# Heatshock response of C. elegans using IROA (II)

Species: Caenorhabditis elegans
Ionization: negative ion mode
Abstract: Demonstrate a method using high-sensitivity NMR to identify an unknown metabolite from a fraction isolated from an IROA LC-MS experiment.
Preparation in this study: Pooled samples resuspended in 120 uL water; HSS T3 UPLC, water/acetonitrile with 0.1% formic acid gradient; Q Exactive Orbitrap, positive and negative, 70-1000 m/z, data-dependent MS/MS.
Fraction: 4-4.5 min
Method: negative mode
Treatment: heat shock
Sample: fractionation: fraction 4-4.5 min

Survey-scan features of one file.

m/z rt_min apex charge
174.9299 0.04 3.7e4 -
327.9051 0.04 3.6e4 -
182.9317 0.05 2.4e4 -
200.8802 0.05 2.5e4 -
314.9229 0.05 2.4e4 -
180.9342 0.05 2.3e4 -
91.0026 0.10 2.0e5 -
165.0744 0.10 3.0e4 -
91.0010 0.12 7.8e4 -
260.7707 0.12 2.7e4 -
350.9226 0.12 2.7e4 -
158.0818 0.12 2.4e4 -
186.8874 0.12 2.3e4 -
148.9385 0.14 2.6e4 -
112.0041 0.18 3.3e4 -
142.9462 0.18 2.8e4 -
141.0553 0.18 2.8e4 -
116.9318 0.20 6.0e4 -
232.9310 0.20 3.5e4 -
394.8397 0.20 3.4e4 -
162.9328 0.20 3.0e4 -
155.9321 0.20 2.4e4 -
158.8925 0.22 5.1e4 -
97.0123 0.22 3.3e4 -
337.8879 0.22 3.0e4 -
100.9803 0.22 2.6e4 -
149.0086 0.24 3.1e4 -
196.8843 0.24 3.1e4 -
330.8978 0.24 2.9e4 -
207.9197 0.24 2.8e4 -
144.0472 0.24 2.8e4 -
348.8583 0.25 2.8e4 -
118.9427 0.25 2.6e4 -
208.9303 0.28 4.7e4 -
370.8820 0.29 2.9e4 -
235.9376 0.29 2.2e4 -
116.9324 0.31 3.9e4 -
392.8447 0.31 3.6e4 -
158.0817 0.31 3.1e4 -
511.8155 0.31 2.2e4 -
274.8847 0.33 2.9e4 -
120.9384 0.33 2.2e4 -
112.9700 0.35 4.7e4 -
102.9024 0.35 2.7e4 -
196.9209 0.35 2.2e4 -
352.9180 0.37 2.3e4 -
112.9924 0.39 3.3e4 -
396.8902 0.41 2.8e4 -
550.8621 0.41 2.8e4 -
182.9317 0.41 2.7e4 -
218.9814 0.41 2.4e4 -
268.9060 0.41 2.2e4 -
379.9205 0.43 3.7e4 -
248.8989 0.43 3.0e4 -
186.8874 0.43 3.0e4 -
112.9727 0.45 7.1e4 -
207.0502 0.45 3.6e4 -
220.9388 0.45 2.8e4 -
154.9956 0.45 2.7e4 -
281.8539 0.47 3.2e4 -
260.7709 0.47 2.9e4 -
350.9227 0.47 2.8e4 -
140.0348 0.47 2.8e4 -
144.9343 0.47 2.2e4 -
146.0243 0.47 2.1e4 -
197.9624 0.49 3.2e4 -
177.9403 0.49 3.1e4 -
164.0348 0.49 2.2e4 -
174.9480 0.51 9.4e4 -
177.9515 0.51 2.8e4 -
259.9326 0.51 2.8e4 -
163.0395 0.51 2.5e4 -
235.9129 0.51 2.4e4 -
103.0039 0.53 3.3e4 -
161.8890 0.53 2.8e4 -
113.0003 0.55 1.3e5 -
137.0352 0.55 2.8e4 -
258.9318 0.55 2.7e4 -
196.8844 0.57 2.5e4 -
116.9325 0.61 3.6e4 -
378.8440 0.61 2.9e4 -
226.9036 0.63 3.2e4 -
147.0294 0.63 3.0e4 -
141.0189 0.63 2.9e4 -
112.9812 0.67 1.2e5 -
112.9731 0.67 7.7e4 -
127.0761 0.67 3.2e4 -
190.9189 0.67 3.1e4 -
187.8730 0.70 4.7e5 -
189.8699 0.70 3.3e5 -
205.8389 0.70 3.2e5 -
207.8360 0.70 2.8e5 -
125.8728 0.70 2.7e5 -
127.8699 0.70 2.0e5 -
157.8624 0.70 1.6e5 -
219.8618 0.70 1.3e5 -
275.8786 0.70 9.6e4 -
209.8330 0.70 8.9e4 -
213.8725 0.70 8.5e4 -
91.0067 0.70 7.8e4 -
265.8498 0.70 7.1e4 -
143.8833 0.70 6.4e4 -
232.9309 0.70 5.7e4 -
267.8469 0.70 5.4e4 -
201.0762 0.70 2.9e4 -
227.8936 0.72 6.3e5 -
275.9050 0.72 5.8e5 -
199.8986 0.72 5.1e5 -
148.9492 0.72 5.0e5 -
262.9359 0.72 4.0e5 -
434.8697 0.72 4.0e5 -
99.9262 0.72 3.9e5 -
330.9235 0.72 3.9e5 -
176.9596 0.72 3.8e5 -
116.9207 0.72 3.2e5 -
123.9016 0.72 2.8e5 -
132.9231 0.72 2.6e5 -
392.8942 0.72 2.5e5 -
163.9409 0.72 2.1e5 -
230.9080 0.72 2.0e5 -
163.8969 0.72 2.0e5 -
386.9380 0.72 2.0e5 -
174.9631 0.72 2.0e5 -
176.9515 0.72 1.7e5 -
113.9260 0.72 1.7e5 -
134.8942 0.72 1.6e5 -
100.9339 0.72 1.5e5 -
343.8923 0.72 1.4e5 -
223.9012 0.72 1.3e5 -
216.9363 0.72 1.1e5 -
229.8734 0.72 1.0e5 -
117.9189 0.72 9.6e4 -
184.8571 0.72 9.5e4 -
277.9027 0.72 9.3e4 -
125.8986 0.72 9.2e4 -
195.9063 0.72 9.2e4 -
153.9122 0.72 8.9e4 -
145.9231 0.72 8.8e4 -
169.9070 0.72 7.4e4 -
141.9121 0.72 7.3e4 -
518.8299 0.72 4.0e4 -
337.8883 0.72 3.8e4 -
206.9720 0.74 6.2e5 -
134.8748 0.74 5.8e5 -
189.9309 0.74 4.1e5 -
230.9549 0.74 2.9e5 -
145.9413 0.74 2.7e5 -
198.9219 0.74 2.7e5 -
144.9036 0.74 2.7e5 -
150.9824 0.74 2.5e5 -
188.8932 0.74 1.9e5 -
156.9292 0.74 1.8e5 -
322.8852 0.74 1.5e5 -
190.8906 0.74 1.4e5 -
108.9887 0.74 1.4e5 -
200.9189 0.74 1.4e5 -
140.8678 0.74 1.3e5 -
138.8706 0.74 1.3e5 -
110.9430 0.74 1.1e5 -
450.8426 0.74 1.0e5 -
202.9176 0.74 9.4e4 -
254.9406 0.74 8.6e4 -
421.8403 0.74 7.6e4 -
174.9844 0.74 6.9e4 -
112.9399 0.74 5.5e4 -
193.9260 0.74 4.0e4 -
268.9530 0.76 1.5e5 -
508.8735 0.76 1.3e5 -
266.9092 0.76 8.1e4 -
326.9026 0.78 6.7e5 -
462.8778 0.78 4.4e5 -
362.9398 0.78 3.8e5 -
446.9040 0.78 3.3e5 -
514.8909 0.78 2.4e5 -
156.9749 0.80 2.3e5 -
342.8765 0.80 1.8e5 -
84.9908 0.80 1.2e5 -
171.0269 0.80 9.8e4 -
213.0850 0.80 6.6e4 -
96.9597 0.82 3.9e5 -
104.9540 0.84 5.9e5 -
78.9586 0.84 5.6e5 -
231.9307 0.86 6.7e5 -
170.9016 0.86 6.4e5 -
131.0458 0.86 4.8e5 -
174.9464 0.86 4.4e5 -
115.0035 0.86 2.5e5 -
160.9396 0.86 9.7e4 -
194.9270 0.88 5.9e5 -
142.9746 0.88 5.8e5 -
217.0578 0.88 5.6e5 -
168.0426 0.88 5.4e5 -
216.9088 0.88 4.9e5 -
224.8028 0.88 4.8e5 -
228.0635 0.88 4.3e5 1
172.0560 0.88 4.0e5 -
314.9044 0.88 4.0e5 -
156.9153 0.88 3.7e5 -
196.8940 0.88 3.6e5 -
226.8004 0.88 3.2e5 -
